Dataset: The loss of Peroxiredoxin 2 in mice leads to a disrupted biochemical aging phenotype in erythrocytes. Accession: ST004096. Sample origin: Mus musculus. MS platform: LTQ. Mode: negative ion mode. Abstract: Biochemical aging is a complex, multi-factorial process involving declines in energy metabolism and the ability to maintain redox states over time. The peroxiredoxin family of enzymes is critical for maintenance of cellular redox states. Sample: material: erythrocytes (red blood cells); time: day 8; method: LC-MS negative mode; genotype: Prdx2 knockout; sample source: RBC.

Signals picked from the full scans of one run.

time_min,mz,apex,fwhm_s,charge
0.71,369.0,2.6e4,5,-
0.71,475.7,2.4e4,3,-
0.71,578.9,2.4e4,4,-
0.71,828.1,2.3e4,3,-
0.71,678.0,2.2e4,4,-
0.71,719.3,2.2e4,4,-
0.71,652.4,2.1e4,4,-
0.71,574.0,2.1e4,3,-
0.71,260.2,2.0e4,3,-
0.71,593.8,2.0e4,3,-
0.71,658.9,2.0e4,4,-
0.71,754.5,2.0e4,3,-
0.71,808.3,2.0e4,3,-
0.71,824.8,1.9e4,4,1
0.71,410.1,1.8e4,6,-
0.71,875.6,1.8e4,3,1
0.71,516.9,1.8e4,3,-
0.71,750.7,1.8e4,4,-
0.71,872.9,1.7e4,2,-
0.71,323.9,1.7e4,3,-
0.71,470.7,1.7e4,4,-
0.71,657.8,1.6e4,2,-
0.72,150.9,4.3e5,2,1
0.72,276.1,7.9e4,3,1
0.72,269.1,6.0e4,4,-
0.72,184.4,4.9e4,3,-
0.72,292.0,3.9e4,3,-
0.72,453.7,3.8e4,4,1
0.72,856.5,3.2e4,2,-
0.72,594.8,3.0e4,3,-
0.72,407.7,2.9e4,3,-
0.72,391.8,2.7e4,5,-
0.72,254.0,2.6e4,3,-
0.72,810.2,2.5e4,2,1
0.72,555.9,2.4e4,3,-
0.72,494.9,2.4e4,3,-
0.72,653.2,2.3e4,5,-
0.72,558.5,2.2e4,4,-
0.72,469.0,2.2e4,3,-
0.72,603.3,2.2e4,4,-
